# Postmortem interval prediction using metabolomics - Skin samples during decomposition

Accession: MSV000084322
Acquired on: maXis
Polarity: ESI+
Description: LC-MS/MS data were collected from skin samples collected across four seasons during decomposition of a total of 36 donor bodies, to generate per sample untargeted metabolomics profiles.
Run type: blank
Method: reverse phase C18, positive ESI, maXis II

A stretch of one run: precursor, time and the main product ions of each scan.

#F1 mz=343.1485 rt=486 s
40-100%: 163.0734. 10-40%: 105.0242 164.0782 181.1183 341.1613 341.2656. 0-10%: 286.9851.

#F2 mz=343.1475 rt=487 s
40-100%: 163.0761. 10-40%: 105.0311 164.0775. 0-10%: 149.0559 163.0022 216.9791 254.9728 303.8405 341.2018 341.2755.

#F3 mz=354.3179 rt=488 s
40-100%: 331.2981 354.3199. 10-40%: 93.0339 97.0935 99.0646 111.1211 118.0503 168.2109 246.1646 313.2968 331.2272 332.2613 332.3008. 0-10%: 96.9904 97.0413 131.0737 139.1509 161.0990 313.0594 331.2507 331.3466 349.2808.

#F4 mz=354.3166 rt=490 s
40-100%: 331.3073 354.3201. 10-40%: 99.0620 313.2923 332.3060. 0-10%: 93.0370 95.0123 103.0443 113.0810 117.0713 135.0834 145.0922 147.0827 245.1903 251.2594 258.2337 261.1980 314.1847 329.2942 331.1797 331.2467 352.2174.

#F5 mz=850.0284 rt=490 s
40-100%: 675.9598 807.9899 850.0233. 10-40%: 176.0039 227.9213 229.9273 237.7639 245.9405 248.8885 281.2155 337.1012 343.7936 348.9678 543.9742 635.9710 665.4050 732.5760 787.9437 807.9011 808.9574 809.0092 831.6923.

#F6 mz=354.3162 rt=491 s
40-100%: 331.3032 354.3172. 10-40%: 97.0462 97.1020 99.0445 99.0634 103.0610 313.2992 314.2795 332.2990 351.9165. 0-10%: 113.0820 204.0070 240.0738 261.2190 285.0349 295.2841 313.2181 333.3004 349.1966 349.2733 352.2226.

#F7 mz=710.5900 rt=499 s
40-100%: 365.1329 366.1346 710.5942. 10-40%: 236.1480 237.1552 337.1183 367.1397 474.3790. 0-10%: 125.1371 236.0888 236.1094 244.0979 245.1857 368.1531 395.0744 447.3340 456.3549 456.3742 472.3302 472.3480 472.3790 475.3820.

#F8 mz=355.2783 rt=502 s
40-100%: 355.2778. 10-40%: 313.3312 331.3001. 0-10%: 175.0443 285.0290 312.3235 315.2845 316.2609 317.1060 332.3117 333.3012 339.1970 353.2639.

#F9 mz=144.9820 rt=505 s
40-100%: 121.9430 121.9662. 10-40%: 98.9650.

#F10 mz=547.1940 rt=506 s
40-100%: 337.1030. 10-40%: 323.1404 332.8719 337.0435 338.1042 359.1591 365.1437 503.0832. 0-10%: 545.3297.

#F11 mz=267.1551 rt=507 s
40-100%: 267.1519. 10-40%: 82.9424 113.0936 124.1161 211.1045 249.2263 264.9705 265.0040 265.1262.

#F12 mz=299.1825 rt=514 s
40-100%: 299.1835. 10-40%: 220.8875 275.2628 279.2053 285.0237. 0-10%: 170.1171 183.1195.

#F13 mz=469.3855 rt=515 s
40-100%: 469.3879. 10-40%: 450.9361. 0-10%: 233.0826 274.7799 314.0251 357.1569 467.3279 467.7143.

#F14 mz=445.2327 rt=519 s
40-100%: 443.3326 445.2317. 10-40%: 167.0515 179.0675 233.0745 315.0568 341.0030 362.7777 389.1446 389.1773 430.1042 431.0655 443.1828 443.2828. 0-10%: 306.1709.

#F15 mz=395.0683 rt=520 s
40-100%: 337.1015. 10-40%: 80.9464 107.0184 268.0721 337.0106 337.0406 354.9366 379.3156 393.1929 393.2493. 0-10%: 226.9466 355.8208.

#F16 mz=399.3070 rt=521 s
40-100%: 399.3125. 10-40%: 337.0977 338.1073 341.2198 397.3047. 0-10%: 179.9607 261.1101 281.9601 337.1278 397.3509.

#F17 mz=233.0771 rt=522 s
40-100%: 233.0774. 0-10%: 190.8964.

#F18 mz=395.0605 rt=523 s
40-100%: 337.1039. 10-40%: 83.0524 195.1272 254.1861 337.0468 338.1024 348.9781 377.2834 377.3233 379.3189. 0-10%: 238.0038 327.2646 338.0679 354.3821.

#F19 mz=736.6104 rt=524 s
40-100%: 736.6074. 10-40%: 236.1498 365.1319. 0-10%: 117.0751 215.1693 247.2451 261.1140 285.0664 337.2310 397.0660 454.3871 456.3518 456.4006 472.3548 474.3178 474.3884 475.3485 482.4019 498.3144 499.3764 500.3878 734.5895.

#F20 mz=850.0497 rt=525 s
40-100%: 808.0024 850.0393. 10-40%: 252.8755 258.9601 320.8542 337.0937 433.9459 543.9399 808.9660 809.0024 847.5161. 0-10%: 115.0798 117.0835 184.8784 227.9266 267.0113 317.9220 337.9301 583.9714 655.9862 681.0270 830.5009.

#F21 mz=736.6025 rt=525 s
40-100%: 236.1524. 10-40%: 180.1005 237.1400 365.1349 413.0692 425.2005 456.3885 457.3337 473.3619 474.3147 474.3640 500.3841 501.4085 551.5293 734.5826. 0-10%: 117.1011 236.0941 263.0795 307.1104 571.8654 641.3092 680.5357.

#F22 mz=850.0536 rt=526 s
40-100%: 807.9972. 10-40%: 248.9197 289.2395 299.9309 339.9449 359.9490 366.1322 563.9766 656.9894 675.9654 676.0062 808.9847. 0-10%: 243.9454 283.2820 307.1520 321.9191 337.9835 365.1432 411.9521 441.9571 621.2577 695.9990.

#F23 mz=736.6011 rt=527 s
40-100%: 236.1470 474.3815 736.6018. 10-40%: 337.0625 337.1040 365.1241 472.3548 473.3621 500.3931. 0-10%: 76.0767 97.1065 117.0833 118.1003 162.1105 238.9649 239.2234 365.0376 425.9709 455.3454 467.3833 659.4891 720.5854.

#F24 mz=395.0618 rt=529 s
40-100%: 337.0955. 10-40%: 159.0797 223.8700 263.0901 277.0940 338.1097 393.2617 393.3061. 0-10%: 378.1188.

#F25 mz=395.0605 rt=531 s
40-100%: 337.1015. 10-40%: 291.1151. 0-10%: 275.1855 337.0380 338.0424 338.1066 339.0809 391.1707 393.2386.

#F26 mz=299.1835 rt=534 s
40-100%: 299.1819. 10-40%: 132.0952 137.0856 280.2205 282.2668. 0-10%: 279.2349.

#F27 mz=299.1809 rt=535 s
40-100%: 299.1830. 10-40%: 168.9725 245.2096 253.1732. 0-10%: 259.8878 297.1055.

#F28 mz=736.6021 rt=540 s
40-100%: 736.6108. 10-40%: 236.1479 237.1528 291.7035 421.2149 498.3612. 0-10%: 200.1228 218.0897 231.1559 284.0622 338.1123 424.1735 434.2327 454.3573 472.3271 473.3648 474.3634 475.3322 479.3354 480.3225 500.3886 734.5132.

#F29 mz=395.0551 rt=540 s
40-100%: 267.1198 323.2108 337.0828 337.1186 393.2190 393.2515. 10-40%: 339.7569 392.1086.

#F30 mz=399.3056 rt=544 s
40-100%: 149.0405 207.1465 337.1161 337.7280 338.0789.

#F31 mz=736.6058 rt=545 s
40-100%: 236.1462 736.5997. 10-40%: 312.9702 335.1992 337.1009 365.1273 474.3352 474.3740 482.4174 498.3835. 0-10%: 175.1413 220.1693 236.1034 237.1359 269.2154 290.2805 422.2650 424.2187 456.3621 472.3472 475.3890 685.5388.

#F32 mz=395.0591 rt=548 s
40-100%: 337.1089 338.1080. 10-40%: 334.3151 335.1271 360.2599 379.3159 393.1933 393.3047. 0-10%: 337.8184 339.1247.

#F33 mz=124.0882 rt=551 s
40-100%: 124.0891. 10-40%: 123.9625. 0-10%: 124.4202.

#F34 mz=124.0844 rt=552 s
40-100%: 124.0851. 10-40%: 97.1012.

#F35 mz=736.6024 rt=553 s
40-100%: 236.1493 736.6061. 10-40%: 117.0922 218.1376 286.1232 337.0852 337.1056 472.3459 474.3478 474.3699 498.3610 718.5075. 0-10%: 236.1171 241.1882 315.1151 320.1799 343.2041 365.1405 423.0910 482.3328 499.3868 620.5291.

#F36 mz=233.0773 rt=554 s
40-100%: 233.0764. 10-40%: 233.0437. 0-10%: 232.1088.

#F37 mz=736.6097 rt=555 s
40-100%: 236.1469 474.3743 736.6039. 10-40%: 133.0791 186.1152 237.1439 270.2567 335.1769 337.0972 365.0644 365.1388 366.1420 403.2311 472.3601 475.3940 498.3556 500.4104 526.2121 579.9633 654.3152 676.5664 733.5140.

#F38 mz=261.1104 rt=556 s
40-100%: 261.1088. 10-40%: 184.0873.

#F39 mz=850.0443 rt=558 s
40-100%: 808.0039. 10-40%: 101.1034 115.1112 175.1335 319.9072 323.2932 337.1031 365.1239 366.1308 369.2316 392.9552 523.9415 533.3552 655.9498 675.9753 796.5476 807.8093 809.0154. 0-10%: 336.8054 340.1981 563.9781 756.9932.

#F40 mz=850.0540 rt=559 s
40-100%: 808.0038 850.0592. 10-40%: 175.1382 227.9025 236.9688 246.9152 289.2344 301.2265 337.1178 370.9552 451.3192 523.9703 543.9377 564.9716 675.9781 725.5742 807.8399 807.8836 808.9108 808.9812 810.0087 847.6119.

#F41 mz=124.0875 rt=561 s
40-100%: 124.0873. 10-40%: 123.9382 123.9595 124.4757. 0-10%: 124.2615.

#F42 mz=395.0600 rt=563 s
40-100%: 337.1048. 10-40%: 226.9144 255.2135 336.9984 355.0179 377.3388. 0-10%: 90.9712 169.0183 333.2971 338.1198 339.1107 376.2308.

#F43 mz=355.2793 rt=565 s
40-100%: 355.2776. 10-40%: 178.0631 283.1681 353.0927. 0-10%: 151.1059 353.1432 353.2539.

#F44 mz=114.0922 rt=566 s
40-100%: 114.0915. 10-40%: 86.1340.

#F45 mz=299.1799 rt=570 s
40-100%: 174.0075 175.0204 297.1581 297.2754.

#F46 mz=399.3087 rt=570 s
40-100%: 399.3077. 10-40%: 145.0190 197.0612 199.0732 273.2556 300.0265 315.1807 337.0846 338.1084. 0-10%: 261.1205 358.1903 397.2854.

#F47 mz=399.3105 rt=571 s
40-100%: 399.3054. 10-40%: 112.8494 284.7889 315.1922 331.1382 333.1884 337.1128 338.0408 338.3297 379.2952 397.2302. 0-10%: 202.1406 338.1068 397.2784.

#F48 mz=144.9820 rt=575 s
40-100%: 121.9649 144.9804. 10-40%: 103.9415 116.9611. 0-10%: 98.9543 122.0787 122.0966 123.9616.

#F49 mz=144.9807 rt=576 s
40-100%: 121.9650 144.9836. 10-40%: 103.9574 114.9644 132.9688. 0-10%: 122.1317 123.9652.

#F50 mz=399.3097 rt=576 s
40-100%: 163.0788 167.0671 213.0520 215.0348 233.0832 321.3254 337.1034 338.0529 338.0905 376.1817 397.3253. 10-40%: 262.0787.

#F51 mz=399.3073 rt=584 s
40-100%: 80.9493 163.0681 231.0979 268.1442 337.0827 339.1118 355.7968 393.0425 397.2804 397.3451. 10-40%: 357.1485 381.2071.

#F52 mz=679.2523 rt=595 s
40-100%: 337.1052 365.1368. 10-40%: 338.1114 366.1397. 0-10%: 158.9404 200.9562 226.9488 243.0900 243.9381 264.9149 337.0165 338.0045 362.9376 365.0291 366.0768 367.1434 368.1385 447.9144 472.9181 474.8523 540.8950 592.7426.

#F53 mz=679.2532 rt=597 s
40-100%: 365.1350. 10-40%: 337.0994 338.1155 366.0733 366.1398. 0-10%: 208.9608 227.8884 271.9182 279.9196 315.0282 338.0464 338.0703 346.9854 353.1485 365.0052 365.0520 365.3019 367.1599 368.8355 455.0988 536.2212 653.0084.

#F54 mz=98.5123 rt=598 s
40-100%: 74.9358 81.9323 83.9921 87.0068 88.0080 90.9447 91.9650 92.9417.

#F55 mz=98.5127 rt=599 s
40-100%: 98.5151. 10-40%: 88.5070.

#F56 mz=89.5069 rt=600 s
40-100%: 87.0024. 0-10%: 78.0011 81.9339 87.0795 87.9893.
